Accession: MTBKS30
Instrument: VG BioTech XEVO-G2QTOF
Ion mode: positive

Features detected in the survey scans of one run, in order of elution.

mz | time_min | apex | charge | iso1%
409.182 | 4.72 | 1.3e2 | - | -
112.018 | 4.72 | 4.4e2 | - | -
128.950 | 4.72 | 3.2e2 | - | -
130.966 | 4.72 | 2.8e2 | - | -
154.989 | 4.72 | 2.3e2 | - | -
169.977 | 4.72 | 4.3e2 | - | -
737.321 | 4.72 | 2.2e2 | - | -
184.985 | 4.72 | 2.0e2 | - | -
567.230 | 4.72 | 1.8e2 | - | -
153.129 | 4.72 | 1.3e2 | - | -
574.284 | 4.72 | 2.1e2 | - | -
421.177 | 4.72 | 2.0e2 | - | -
188.957 | 4.72 | 1.8e2 | - | -
175.153 | 4.72 | 1.7e2 | - | -
534.231 | 4.73 | 1.7e2 | - | -
327.227 | 4.73 | 1.3e2 | - | -
123.117 | 4.73 | 1.3e2 | - | -
181.120 | 4.73 | 1.3e2 | - | -
207.063 | 4.73 | 2.2e2 | - | -
202.952 | 4.74 | 1.8e2 | - | -
195.138 | 4.74 | 1.7e2 | - | -
182.988 | 4.74 | 1.4e2 | - | -
209.154 | 4.74 | 4.2e2 | - | -
133.102 | 4.74 | 3.9e2 | - | -
148.064 | 4.74 | 1.8e2 | - | -
163.040 | 4.74 | 2.5e2 | - | -
421.185 | 4.75 | 3.8e2 | - | -
102.034 | 4.75 | 1.3e2 | - | -
207.138 | 4.75 | 1.3e2 | - | -
502.273 | 4.76 | 1.9e2 | 1 | 51
147.932 | 4.76 | 1.8e2 | - | -
137.096 | 4.76 | 1.6e2 | - | -
141.957 | 4.76 | 1.4e2 | - | -
210.160 | 4.76 | 1.4e2 | - | -
592.288 | 4.77 | 3.6e2 | - | -
169.976 | 4.77 | 3.3e2 | - | -
209.158 | 4.77 | 2.5e2 | - | -
211.171 | 4.77 | 2.1e2 | - | -
592.308 | 4.77 | 3.2e2 | 1 | 34
724.353 | 4.77 | 1.9e2 | - | -
195.140 | 4.77 | 1.7e2 | - | -
153.122 | 4.77 | 1.5e2 | - | -
610.291 | 4.78 | 3.3e2 | - | -
590.272 | 4.78 | 3.0e2 | - | -
102.015 | 4.78 | 1.3e2 | - | -
427.157 | 4.78 | 2.3e2 | - | -
681.304 | 4.79 | 3.1e2 | 1 | 39
472.271 | 4.79 | 2.2e2 | - | -
625.209 | 4.79 | 1.8e2 | - | -
143.040 | 4.79 | 1.6e2 | - | -
739.358 | 4.79 | 1.3e2 | - | -
151.075 | 4.79 | 3.4e2 | - | -
471.256 | 4.79 | 2.5e2 | - | -
454.269 | 4.79 | 2.4e2 | - | -
407.255 | 4.79 | 2.0e2 | - | -
405.286 | 4.79 | 1.5e2 | - | -
611.322 | 4.79 | 1.4e2 | - | -
648.212 | 4.80 | 3.2e2 | - | -
489.284 | 4.80 | 3.1e2 | - | -
163.039 | 4.80 | 1.8e2 | - | -
459.316 | 4.80 | 1.6e2 | - | -
472.281 | 4.80 | 3.4e2 | - | -
123.080 | 4.80 | 2.6e2 | - | -
435.249 | 4.80 | 1.8e2 | - | -
571.239 | 4.80 | 1.6e2 | - | -
187.095 | 4.80 | 3.2e2 | - | -
569.257 | 4.80 | 2.9e2 | - | -
425.270 | 4.80 | 2.4e2 | - | -
439.189 | 4.81 | 3.8e2 | - | -
723.344 | 4.81 | 2.4e2 | - | -
154.989 | 4.81 | 2.4e2 | - | -
721.343 | 4.81 | 2.4e2 | - | -
184.985 | 4.81 | 2.1e2 | - | -
590.283 | 4.81 | 2.0e2 | - | -
149.930 | 4.81 | 1.5e2 | - | -
90.506 | 4.81 | 1.5e2 | - | -
186.958 | 4.81 | 2.8e2 | - | -
423.285 | 4.81 | 2.4e2 | - | -
141.090 | 4.81 | 1.9e2 | - | -
199.986 | 4.81 | 1.7e2 | - | -
426.153 | 4.81 | 1.3e2 | - | -
209.151 | 4.82 | 2.5e2 | - | -
170.089 | 4.82 | 1.9e2 | - | -
533.226 | 4.82 | 1.6e2 | - | -
459.299 | 4.82 | 1.6e2 | - | -
211.131 | 4.82 | 1.4e2 | - | -
143.107 | 4.82 | 1.4e2 | - | -
130.967 | 4.82 | 2.8e2 | - | -
438.181 | 4.82 | 2.8e2 | - | -
570.241 | 4.82 | 2.4e2 | - | -
235.134 | 4.82 | 2.3e2 | - | -
299.161 | 4.82 | 2.1e2 | - | -
441.296 | 4.83 | 2.7e2 | - | -
125.096 | 4.83 | 2.1e2 | - | -
90.504 | 4.83 | 1.5e2 | - | -
457.204 | 4.85 | 2.2e2 | - | -
405.271 | 4.85 | 1.5e2 | - | -
191.143 | 4.86 | 4.4e2 | - | -
603.358 | 4.86 | 2.9e2 | - | -
207.159 | 4.86 | 1.9e2 | - | -
171.996 | 4.86 | 1.9e2 | - | -
195.137 | 4.86 | 1.8e2 | - | -
499.173 | 4.87 | 1.5e2 | - | -
143.105 | 4.87 | 1.3e2 | - | -
213.146 | 4.88 | 4.3e2 | - | -
110.017 | 4.88 | 3.4e2 | - | -
481.198 | 4.88 | 3.0e2 | - | -
610.313 | 4.88 | 2.3e2 | - | -
194.158 | 4.88 | 2.2e2 | - | -
133.103 | 4.88 | 1.4e2 | - | -
592.309 | 4.89 | 3.7e2 | - | -
213.152 | 4.89 | 3.5e2 | - | -
109.101 | 4.89 | 2.5e2 | - | -
186.955 | 4.90 | 3.1e2 | - | -
484.268 | 4.91 | 4.2e2 | - | -
128.950 | 4.91 | 3.4e2 | - | -
506.197 | 4.91 | 2.5e2 | - | -
130.007 | 4.91 | 2.2e2 | - | -
608.283 | 4.91 | 1.8e2 | - | -
148.058 | 4.91 | 1.3e2 | - | -
484.284 | 4.92 | 4.1e2 | - | -
157.158 | 4.92 | 4.0e2 | - | -
810.332 | 4.92 | 2.8e2 | - | -
489.227 | 4.92 | 2.0e2 | - | -
262.085 | 4.92 | 1.7e2 | - | -
485.280 | 4.92 | 1.5e2 | - | -
199.989 | 4.92 | 1.5e2 | - | -
111.523 | 4.92 | 1.4e2 | - | -
345.243 | 4.93 | 3.8e2 | - | -
173.155 | 4.93 | 2.6e2 | - | -
549.205 | 4.93 | 2.7e2 | - | -
585.244 | 4.93 | 2.6e2 | - | -
796.370 | 4.93 | 1.9e2 | - | -
442.305 | 4.93 | 1.8e2 | - | -
565.218 | 4.93 | 1.5e2 | - | -
163.036 | 4.94 | 3.1e2 | - | -
547.200 | 4.94 | 2.4e2 | - | -
211.133 | 4.94 | 2.0e2 | - | -
567.229 | 4.94 | 2.0e2 | - | -
328.231 | 4.94 | 1.4e2 | - | -
154.991 | 4.94 | 2.1e2 | - | -
425.166 | 4.94 | 1.6e2 | - | -
130.004 | 4.94 | 1.5e2 | - | -
778.369 | 4.94 | 1.4e2 | - | -
567.213 | 4.94 | 1.7e2 | - | -
99.078 | 4.94 | 1.6e2 | - | -
585.234 | 4.94 | 1.6e2 | - | -
469.264 | 4.95 | 1.8e2 | - | -
636.304 | 4.95 | 3.8e2 | - | -
169.976 | 4.96 | 2.3e2 | - | -
169.979 | 4.96 | 3.8e2 | - | -
125.095 | 4.96 | 2.5e2 | - | -
611.172 | 4.96 | 1.8e2 | - | -
442.309 | 4.96 | 1.7e2 | - | -
625.262 | 4.97 | 4.2e2 | - | -
607.278 | 4.98 | 3.0e2 | - | -
387.664 | 4.98 | 2.8e2 | - | -
792.362 | 4.98 | 2.3e2 | - | -
439.198 | 4.98 | 2.1e2 | - | -
577.304 | 4.98 | 2.0e2 | - | -
309.225 | 4.98 | 1.9e2 | - | -
425.270 | 4.98 | 1.8e2 | - | -
202.952 | 4.98 | 1.5e2 | - | -
365.141 | 5.01 | 3.7e2 | - | -
459.317 | 5.01 | 3.2e2 | - | -
205.069 | 5.01 | 3.2e2 | - | -
405.280 | 5.01 | 3.0e2 | - | -
405.267 | 5.01 | 2.4e2 | - | -
549.219 | 5.01 | 1.9e2 | - | -
455.275 | 5.01 | 1.6e2 | - | -
442.288 | 5.01 | 1.5e2 | - | -
453.260 | 5.01 | 1.5e2 | - | -
153.127 | 5.01 | 1.3e2 | - | -
567.231 | 5.02 | 3.9e2 | 1 | 44
187.098 | 5.02 | 2.3e2 | - | -
127.038 | 5.02 | 1.8e2 | - | -
187.061 | 5.02 | 1.5e2 | - | -
130.008 | 5.03 | 2.6e2 | - | -
839.332 | 5.03 | 2.6e2 | - | -
441.286 | 5.03 | 2.2e2 | - | -
459.300 | 5.03 | 1.5e2 | - | -
457.292 | 5.04 | 1.8e2 | - | -
111.521 | 5.04 | 1.7e2 | - | -
567.245 | 5.04 | 2.1e2 | - | -
608.291 | 5.05 | 4.4e2 | - | -
606.268 | 5.05 | 2.2e2 | - | -
169.119 | 5.05 | 1.3e2 | - | -
583.224 | 5.05 | 1.5e2 | - | -
647.290 | 5.05 | 3.0e2 | - | -
665.313 | 5.06 | 2.5e2 | - | -
211.134 | 5.06 | 1.6e2 | - | -
624.275 | 5.06 | 2.8e2 | - | -
169.975 | 5.06 | 2.6e2 | - | -
569.246 | 5.06 | 2.2e2 | - | -
171.143 | 5.06 | 1.9e2 | - | -
153.129 | 5.06 | 1.8e2 | - | -
171.997 | 5.06 | 1.4e2 | - | -
794.350 | 5.06 | 4.4e2 | - | -
509.182 | 5.06 | 3.4e2 | - | -
754.355 | 5.06 | 2.3e2 | - | -
169.123 | 5.06 | 1.8e2 | - | -
755.321 | 5.06 | 1.7e2 | - | -
453.255 | 5.06 | 1.7e2 | - | -
721.341 | 5.06 | 1.4e2 | - | -
607.147 | 5.07 | 1.5e2 | - | -
381.138 | 5.07 | 3.5e2 | - | -
534.237 | 5.07 | 2.7e2 | - | -
552.228 | 5.08 | 2.3e2 | - | -
407.261 | 5.08 | 1.3e2 | - | -
157.122 | 5.08 | 1.3e2 | - | -
795.352 | 5.08 | 1.6e2 | - | -
665.326 | 5.08 | 1.5e2 | - | -
130.004 | 5.09 | 1.6e2 | - | -
435.261 | 5.09 | 2.1e2 | - | -
739.361 | 5.10 | 3.6e2 | - | -
469.257 | 5.10 | 1.3e2 | - | -
171.146 | 5.10 | 1.7e2 | - | -
509.180 | 5.10 | 2.4e2 | - | -
102.013 | 5.10 | 2.0e2 | - | -
549.223 | 5.10 | 1.6e2 | - | -
453.272 | 5.10 | 1.5e2 | - | -
211.131 | 5.11 | 1.5e2 | - | -
527.206 | 5.11 | 1.3e2 | - | -
130.007 | 5.11 | 2.6e2 | - | -
186.952 | 5.11 | 2.0e2 | - | -
188.961 | 5.11 | 1.5e2 | - | -
171.993 | 5.11 | 2.3e2 | - | -
128.948 | 5.11 | 1.9e2 | - | -
459.316 | 5.11 | 1.4e2 | - | -
169.979 | 5.11 | 4.1e2 | - | -
625.168 | 5.11 | 1.6e2 | - | -
186.960 | 5.12 | 2.3e2 | - | -
551.242 | 5.12 | 2.0e2 | - | -
551.222 | 5.12 | 1.9e2 | - | -
188.956 | 5.12 | 2.3e2 | - | -
237.130 | 5.12 | 2.1e2 | - | -
182.985 | 5.13 | 2.3e2 | - | -
794.354 | 5.13 | 2.2e2 | - | -
527.196 | 5.13 | 2.0e2 | - | -
199.989 | 5.13 | 1.9e2 | - | -
128.951 | 5.13 | 4.1e2 | - | -
190.957 | 5.13 | 1.8e2 | - | -
509.165 | 5.13 | 1.6e2 | - | -
225.146 | 5.13 | 1.3e2 | - | -
423.287 | 5.13 | 1.8e2 | - | -
90.506 | 5.13 | 1.5e2 | - | -
592.289 | 5.13 | 1.3e2 | - | -
405.276 | 5.13 | 1.2e2 | - | -
184.985 | 5.13 | 2.3e2 | - | -
740.351 | 5.13 | 1.5e2 | - | -
625.154 | 5.14 | 1.9e2 | - | -
163.039 | 5.14 | 1.7e2 | - | -
739.353 | 5.14 | 1.6e2 | - | -
255.154 | 5.14 | 1.3e2 | - | -
143.041 | 5.14 | 1.8e2 | - | -
237.123 | 5.14 | 1.8e2 | - | -
111.520 | 5.14 | 1.8e2 | - | -
125.095 | 5.14 | 1.5e2 | - | -
423.295 | 5.15 | 2.2e2 | - | -
186.952 | 5.15 | 2.1e2 | - | -
155.105 | 5.15 | 2.0e2 | - | -
525.366 | 5.15 | 1.8e2 | - | -
535.239 | 5.15 | 1.3e2 | - | -
130.965 | 5.15 | 3.7e2 | - | -
441.301 | 5.15 | 1.7e2 | - | -
139.990 | 5.16 | 1.8e2 | - | -
177.054 | 5.18 | 1.5e2 | - | -
365.134 | 5.18 | 3.3e2 | - | -
99.079 | 5.18 | 2.1e2 | - | -
365.153 | 5.18 | 2.0e2 | - | -
173.155 | 5.18 | 1.9e2 | - | -
190.959 | 5.18 | 1.8e2 | - | -
209.155 | 5.18 | 1.4e2 | - | -
373.165 | 5.18 | 1.4e2 | - | -
169.972 | 5.19 | 2.0e2 | - | -
225.153 | 5.19 | 2.0e2 | - | -
153.126 | 5.19 | 2.0e2 | - | -
195.139 | 5.19 | 1.5e2 | - | -
409.280 | 5.19 | 1.7e2 | - | -
199.989 | 5.19 | 1.6e2 | - | -
765.349 | 5.19 | 1.4e2 | - | -
90.504 | 5.20 | 1.6e2 | - | -
314.197 | 5.20 | 1.4e2 | - | -
171.145 | 5.20 | 1.3e2 | - | -
512.204 | 5.20 | 2.3e2 | - | -
89.505 | 5.20 | 1.3e2 | - | -
202.952 | 5.20 | 1.6e2 | - | -
591.268 | 5.21 | 3.6e2 | - | -
453.259 | 5.21 | 2.0e2 | - | -
443.276 | 5.21 | 1.6e2 | - | -
211.135 | 5.21 | 1.6e2 | - | -
528.200 | 5.21 | 1.4e2 | - | -
126.970 | 5.21 | 1.3e2 | - | -
169.976 | 5.21 | 3.4e2 | - | -
111.521 | 5.21 | 2.6e2 | - | -
509.182 | 5.21 | 4.1e2 | - | -
535.230 | 5.21 | 3.8e2 | 1 | 50
365.137 | 5.21 | 2.7e2 | - | -
269.116 | 5.21 | 1.4e2 | - | -
573.260 | 5.22 | 1.8e2 | - | -
463.183 | 5.22 | 1.6e2 | - | -
182.987 | 5.22 | 1.4e2 | - | -
442.271 | 5.23 | 3.4e2 | - | -
265.157 | 5.23 | 1.9e2 | - | -
137.096 | 5.23 | 1.7e2 | - | -
171.992 | 5.23 | 1.3e2 | - | -
125.093 | 5.25 | 4.0e2 | - | -
487.266 | 5.25 | 2.5e2 | - | -
425.207 | 5.25 | 2.4e2 | - | -
184.986 | 5.25 | 2.0e2 | - | -
153.092 | 5.26 | 1.3e2 | - | -
155.110 | 5.26 | 1.3e2 | - | -
147.933 | 5.27 | 1.4e2 | - | -
380.169 | 5.29 | 2.7e2 | - | -
389.177 | 5.29 | 2.3e2 | - | -
283.174 | 5.33 | 3.5e2 | - | -
527.188 | 5.33 | 2.8e2 | - | -
348.663 | 5.33 | 2.2e2 | - | -
186.959 | 5.33 | 2.0e2 | - | -
433.236 | 5.33 | 1.5e2 | - | -
128.948 | 5.34 | 2.5e2 | - | -
549.214 | 5.34 | 2.3e2 | - | -
381.134 | 5.34 | 2.0e2 | - | -
155.106 | 5.34 | 1.8e2 | - | -
195.994 | 5.34 | 1.3e2 | - | -
265.156 | 5.34 | 1.6e2 | - | -
365.132 | 5.34 | 1.4e2 | - | -
451.242 | 5.35 | 2.3e2 | - | -
130.006 | 5.35 | 2.1e2 | - | -
531.204 | 5.35 | 1.7e2 | - | -
584.209 | 5.36 | 1.9e2 | - | -
485.249 | 5.36 | 1.8e2 | - | -
625.163 | 5.36 | 1.7e2 | - | -
549.229 | 5.36 | 1.7e2 | - | -
591.155 | 5.36 | 1.6e2 | - | -
342.232 | 5.36 | 1.5e2 | - | -
139.109 | 5.36 | 1.3e2 | - | -
533.226 | 5.37 | 2.9e2 | - | -
584.244 | 5.38 | 1.8e2 | - | -
740.349 | 5.39 | 3.8e2 | - | -
565.211 | 5.39 | 2.5e2 | - | -
489.289 | 5.40 | 2.8e2 | - | -
463.200 | 5.40 | 1.9e2 | - | -
576.293 | 5.41 | 2.8e2 | - | -
569.237 | 5.41 | 2.2e2 | - | -
187.093 | 5.41 | 2.0e2 | - | -
171.101 | 5.41 | 1.4e2 | - | -
127.039 | 5.42 | 1.6e2 | - | -
405.272 | 5.42 | 1.6e2 | - | -
225.146 | 5.42 | 1.5e2 | - | -
223.983 | 5.42 | 1.3e2 | - | -
576.306 | 5.44 | 4.5e2 | - | -
805.333 | 5.44 | 4.1e2 | - | -
619.277 | 5.44 | 3.0e2 | - | -
130.970 | 5.44 | 2.1e2 | - | -
501.311 | 5.44 | 2.0e2 | - | -
806.351 | 5.44 | 1.9e2 | - | -
483.317 | 5.47 | 1.9e2 | - | -
459.313 | 5.47 | 1.4e2 | - | -
111.524 | 5.47 | 1.3e2 | - | -
466.265 | 5.47 | 4.0e2 | - | -
128.950 | 5.47 | 2.8e2 | - | -
171.148 | 5.47 | 1.6e2 | - | -
533.205 | 5.47 | 1.5e2 | - | -
311.211 | 5.47 | 1.3e2 | - | -
158.000 | 5.48 | 3.6e2 | - | -
358.224 | 5.48 | 2.1e2 | - | -
143.069 | 5.48 | 3.9e2 | - | -
285.185 | 5.48 | 2.6e2 | - | -
608.265 | 5.48 | 2.3e2 | - | -
214.177 | 5.48 | 1.9e2 | - | -
190.956 | 5.48 | 1.8e2 | - | -
267.173 | 5.48 | 1.6e2 | - | -
91.505 | 5.48 | 1.4e2 | - | -
515.221 | 5.48 | 1.4e2 | - | -
795.348 | 5.49 | 1.5e2 | - | -
122.028 | 5.49 | 1.4e2 | - | -
130.048 | 5.49 | 1.4e2 | - | -
738.341 | 5.49 | 2.4e2 | - | -
797.381 | 5.49 | 1.7e2 | - | -
467.268 | 5.49 | 1.5e2 | - | -
311.201 | 5.50 | 3.7e2 | - | -
407.207 | 5.50 | 3.0e2 | - | -
578.318 | 5.50 | 2.4e2 | - | -
391.160 | 5.50 | 1.7e2 | - | -
391.151 | 5.50 | 1.5e2 | - | -
443.315 | 5.51 | 2.4e2 | - | -
239.162 | 5.51 | 2.1e2 | - | -
425.299 | 5.51 | 1.9e2 | - | -
409.272 | 5.51 | 1.6e2 | - | -
471.281 | 5.51 | 1.6e2 | - | -
187.097 | 5.51 | 1.5e2 | - | -
443.282 | 5.51 | 1.4e2 | - | -
239.179 | 5.51 | 2.6e2 | - | -
565.211 | 5.51 | 2.2e2 | - | -
153.127 | 5.51 | 1.8e2 | - | -
171.139 | 5.51 | 1.5e2 | - | -
127.041 | 5.51 | 1.3e2 | - | -
578.322 | 5.52 | 2.2e2 | - | -
283.205 | 5.52 | 2.2e2 | - | -
